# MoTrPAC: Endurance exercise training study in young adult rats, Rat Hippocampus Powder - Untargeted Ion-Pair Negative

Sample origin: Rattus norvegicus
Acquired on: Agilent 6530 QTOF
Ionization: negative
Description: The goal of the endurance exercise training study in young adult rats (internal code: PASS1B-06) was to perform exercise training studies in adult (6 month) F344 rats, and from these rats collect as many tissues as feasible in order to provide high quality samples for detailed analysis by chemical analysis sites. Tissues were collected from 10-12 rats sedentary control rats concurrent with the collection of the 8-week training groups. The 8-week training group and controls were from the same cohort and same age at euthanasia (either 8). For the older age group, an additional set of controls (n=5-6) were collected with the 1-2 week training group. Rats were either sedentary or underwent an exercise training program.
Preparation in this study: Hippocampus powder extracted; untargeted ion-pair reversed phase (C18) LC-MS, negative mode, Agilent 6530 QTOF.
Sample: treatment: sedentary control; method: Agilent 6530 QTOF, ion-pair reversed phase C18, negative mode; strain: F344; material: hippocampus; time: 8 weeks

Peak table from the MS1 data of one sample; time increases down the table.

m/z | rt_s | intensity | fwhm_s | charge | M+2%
565.277 | 905 | 2.0e3 | 5 | - | -
679.305 | 905 | 2.0e3 | 5 | - | -
608.349 | 905 | 1.9e3 | 5 | - | -
697.363 | 905 | 1.8e3 | 5 | - | -
671.354 | 905 | 1.8e3 | 7 | - | -
767.258 | 905 | 1.6e3 | 4 | - | -
387.026 | 905 | 1.2e3 | 9 | - | -
495.299 | 905 | 1.2e3 | 21 | - | -
566.349 | 905 | 1.1e3 | 10 | - | -
593.388 | 905 | 1.1e3 | 7 | - | -
528.473 | 905 | 1.0e3 | 10 | - | -
505.338 | 905 | 1.0e3 | 8 | - | -
666.299 | 905 | 9.8e2 | 6 | - | -
673.365 | 905 | 9.4e2 | 6 | - | -
738.209 | 905 | 9.2e2 | 4 | - | -
477.340 | 905 | 9.1e2 | 5 | - | -
342.264 | 906 | 3.4e3 | 4 | - | -
647.320 | 906 | 3.2e3 | 10 | - | -
594.132 | 906 | 2.0e3 | 6 | - | -
679.109 | 906 | 2.0e3 | 6 | - | -
1008.596 | 906 | 1.9e3 | 6 | 1 | 38
1049.646 | 906 | 1.7e3 | 7 | - | -
1005.623 | 906 | 1.6e3 | 6 | - | -
656.833 | 906 | 1.4e3 | 5 | - | -
653.232 | 906 | 1.3e3 | 5 | - | -
764.088 | 906 | 1.3e3 | 6 | - | -
727.374 | 906 | 1.2e3 | 7 | - | -
571.855 | 906 | 1.0e3 | 10 | - | -
911.764 | 906 | 9.8e2 | 6 | - | -
556.309 | 909 | 4.5e3 | 6 | - | -
826.787 | 912 | 2.7e3 | 5 | - | -
432.217 | 912 | 2.6e3 | 5 | - | -
764.222 | 912 | 2.4e3 | 14 | - | -
425.258 | 912 | 2.3e3 | 6 | - | -
570.332 | 912 | 2.1e3 | 18 | - | -
401.898 | 912 | 1.7e3 | 5 | - | -
604.407 | 912 | 1.6e3 | 5 | - | -
1081.716 | 912 | 1.6e3 | 5 | - | -
502.292 | 912 | 1.3e3 | 7 | - | -
396.146 | 912 | 1.1e3 | 11 | - | -
369.221 | 912 | 1.1e3 | 5 | - | -
737.398 | 912 | 1.0e3 | 10 | - | -
367.232 | 912 | 1.0e3 | 10 | - | -
578.343 | 912 | 9.7e2 | 7 | - | -
996.743 | 913 | 2.2e3 | 5 | - | -
629.323 | 913 | 1.2e3 | 5 | - | -
713.392 | 913 | 9.1e2 | 6 | - | -
526.297 | 914 | 3.8e3 | 7 | 1 | -
716.255 | 914 | 3.3e3 | 5 | - | -
543.326 | 914 | 2.9e3 | 5 | - | -
801.233 | 914 | 2.3e3 | 5 | - | -
607.334 | 914 | 2.2e3 | 6 | - | -
568.328 | 914 | 2.2e3 | 10 | - | -
667.626 | 914 | 2.0e3 | 21 | 1 | -
648.250 | 914 | 1.9e3 | 5 | - | -
886.212 | 914 | 1.9e3 | 5 | - | -
461.321 | 914 | 1.9e3 | 5 | - | -
656.832 | 914 | 1.8e3 | 6 | - | -
911.762 | 914 | 1.6e3 | 7 | - | -
611.273 | 914 | 1.3e3 | 9 | - | -
475.329 | 914 | 1.2e3 | 18 | - | -
713.350 | 914 | 1.1e3 | 5 | - | -
946.352 | 914 | 1.1e3 | 7 | - | -
1056.166 | 914 | 1.1e3 | 5 | - | -
486.875 | 914 | 1.0e3 | 6 | - | -
479.298 | 915 | 4.8e3 | 6 | - | -
1104.682 | 915 | 4.7e3 | 5 | 1 | -
527.336 | 915 | 4.1e3 | 6 | - | -
563.272 | 915 | 3.8e3 | 6 | 1 | -
1008.223 | 915 | 3.5e3 | 5 | - | -
673.368 | 915 | 3.0e3 | 7 | 1 | -
1093.200 | 915 | 2.5e3 | 5 | - | -
458.350 | 915 | 2.5e3 | 10 | 1 | -
1178.178 | 915 | 2.4e3 | 5 | - | -
670.394 | 915 | 2.2e3 | 8 | 1 | -
733.228 | 915 | 2.0e3 | 5 | - | -
469.284 | 915 | 2.0e3 | 6 | - | -
750.317 | 915 | 2.0e3 | 4 | - | -
566.346 | 915 | 1.7e3 | 6 | - | -
999.639 | 915 | 1.6e3 | 4 | - | -
652.382 | 915 | 1.5e3 | 8 | - | -
631.336 | 915 | 1.5e3 | 8 | - | -
461.362 | 915 | 1.3e3 | 8 | - | -
723.385 | 915 | 1.3e3 | 9 | - | -
818.203 | 915 | 1.1e3 | 4 | - | -
566.503 | 915 | 1.1e3 | 10 | - | -
687.384 | 916 | 4.8e3 | 6 | - | -
684.409 | 916 | 3.2e3 | 7 | 1 | -
613.288 | 916 | 2.6e3 | 4 | - | -
418.319 | 916 | 2.2e3 | 5 | - | -
747.342 | 916 | 1.7e3 | 6 | - | -
610.318 | 916 | 1.7e3 | 7 | - | -
792.189 | 916 | 1.4e3 | 5 | - | -
506.323 | 916 | 1.4e3 | 8 | - | -
760.430 | 916 | 1.4e3 | 8 | - | -
1026.318 | 916 | 1.3e3 | 7 | 1 | -
498.311 | 916 | 1.2e3 | 8 | - | -
628.361 | 916 | 1.2e3 | 8 | - | -
707.210 | 916 | 1.1e3 | 8 | - | -
526.458 | 916 | 9.6e2 | 8 | - | -
534.282 | 917 | 3.0e3 | 6 | - | -
1019.648 | 917 | 2.7e3 | 8 | 1 | 29
1041.634 | 917 | 1.7e3 | 9 | 1 | -
720.406 | 917 | 1.2e3 | 10 | - | -
561.357 | 917 | 1.2e3 | 15 | - | -
601.364 | 917 | 1.1e3 | 9 | - | -
1126.609 | 917 | 1.0e3 | 11 | - | -
537.256 | 918 | 4.2e3 | 7 | 1 | -
950.386 | 918 | 3.7e3 | 6 | 1 | -
664.417 | 918 | 2.6e3 | 7 | 1 | -
528.475 | 918 | 2.3e3 | 12 | 1 | -
1166.692 | 918 | 2.2e3 | 12 | 1 | -
727.413 | 918 | 2.0e3 | 10 | 1 | -
622.235 | 918 | 1.8e3 | 6 | 1 | -
1068.188 | 918 | 1.6e3 | 11 | - | -
513.309 | 918 | 1.3e3 | 6 | - | -
1023.651 | 918 | 1.3e3 | 6 | 1 | -
1117.567 | 918 | 1.1e3 | 4 | - | -
891.281 | 918 | 1.0e3 | 9 | - | -
753.396 | 918 | 9.6e2 | 9 | - | -
724.301 | 919 | 4.7e3 | 10 | 1 | -
309.205 | 919 | 3.9e3 | 5 | - | -
718.353 | 919 | 3.9e3 | 9 | 1 | 21
312.179 | 919 | 3.7e3 | 5 | - | -
1122.664 | 919 | 3.3e3 | 8 | 1 | 39
1131.678 | 919 | 2.9e3 | 6 | 1 | 30
540.334 | 919 | 2.9e3 | 8 | 1 | -
809.280 | 919 | 2.5e3 | 9 | 1 | -
804.537 | 919 | 2.5e3 | 5 | 1 | -
394.183 | 919 | 2.3e3 | 3 | - | -
806.304 | 919 | 2.3e3 | 9 | 1 | -
1119.687 | 919 | 2.2e3 | 7 | 1 | 33
803.331 | 919 | 2.1e3 | 9 | 1 | -
807.509 | 919 | 2.0e3 | 8 | 1 | -
806.499 | 919 | 1.7e3 | 9 | - | -
970.135 | 919 | 1.6e3 | 5 | - | -
800.358 | 919 | 1.2e3 | 8 | - | -
1077.687 | 919 | 1.2e3 | 12 | - | -
1128.685 | 919 | 1.1e3 | 4 | - | -
667.354 | 919 | 1.0e3 | 7 | - | -
112.986 | 919 | 9.9e2 | 16 | - | -
1134.656 | 920 | 4.7e3 | 7 | 1 | 25
143.991 | 920 | 3.4e3 | 14 | - | -
351.220 | 920 | 2.0e3 | 6 | - | -
820.516 | 920 | 1.4e3 | 14 | - | -
1126.693 | 920 | 1.4e3 | 6 | - | -
984.996 | 920 | 1.2e3 | 57 | - | -
892.490 | 920 | 9.5e2 | 5 | - | -
1067.186 | 921 | 3.7e3 | 11 | - | -
1038.645 | 921 | 3.1e3 | 6 | 1 | -
1152.626 | 921 | 1.9e3 | 7 | 1 | -
585.414 | 921 | 1.7e3 | 4 | - | -
1067.649 | 921 | 1.7e3 | 13 | 1 | -
391.209 | 921 | 1.6e3 | 6 | - | -
485.281 | 921 | 1.3e3 | 7 | - | -
424.344 | 921 | 1.3e3 | 6 | - | -
608.355 | 921 | 1.2e3 | 9 | - | -
979.696 | 921 | 1.2e3 | 8 | - | -
982.671 | 921 | 1.1e3 | 10 | 1 | -
161.093 | 921 | 9.8e2 | 16 | - | -
572.318 | 922 | 4.5e3 | 9 | 1 | 14
994.618 | 922 | 4.1e3 | 7 | 1 | 32
1045.666 | 922 | 4.1e3 | 8 | 1 | -
484.364 | 922 | 2.8e3 | 7 | 1 | -
1152.164 | 922 | 2.8e3 | 11 | - | -
461.292 | 922 | 2.2e3 | 7 | - | -
569.343 | 922 | 2.0e3 | 12 | - | -
1082.670 | 922 | 1.8e3 | 8 | 1 | -
1052.336 | 922 | 1.5e3 | 11 | 1 | -
742.273 | 922 | 1.4e3 | 7 | - | -
493.338 | 922 | 1.3e3 | 14 | - | -
586.418 | 922 | 1.1e3 | 7 | - | -
624.323 | 922 | 1.1e3 | 5 | - | -
888.307 | 922 | 1.1e3 | 9 | - | -
894.256 | 922 | 1.1e3 | 9 | - | -
141.017 | 922 | 1.1e3 | 19 | - | -
699.388 | 922 | 9.3e2 | 8 | - | -
991.634 | 923 | 4.6e3 | 6 | 1 | -
814.483 | 923 | 3.6e3 | 7 | 1 | -
1058.603 | 923 | 2.5e3 | 7 | 1 | -
713.398 | 923 | 1.4e3 | 7 | - | -
546.294 | 923 | 1.4e3 | 11 | - | -
381.248 | 923 | 1.4e3 | 12 | - | -
506.290 | 923 | 1.1e3 | 7 | - | -
680.414 | 923 | 1.0e3 | 9 | - | -
561.302 | 923 | 9.7e2 | 9 | - | -
648.249 | 924 | 3.4e3 | 7 | 1 | -
1076.688 | 924 | 3.2e3 | 11 | - | -
482.300 | 924 | 2.3e3 | 4 | - | -
818.205 | 924 | 1.7e3 | 6 | - | -
733.226 | 924 | 1.6e3 | 10 | - | -
1143.584 | 924 | 1.4e3 | 6 | - | -
770.453 | 924 | 1.2e3 | 7 | - | -
827.251 | 924 | 9.5e2 | 13 | - | -
683.387 | 924 | 9.1e2 | 16 | - | -
723.453 | 925 | 3.0e3 | 7 | - | -
747.341 | 925 | 2.8e3 | 8 | 1 | -
389.309 | 925 | 2.4e3 | 25 | - | -
506.324 | 925 | 2.3e3 | 8 | - | -
724.455 | 925 | 2.2e3 | 7 | - | -
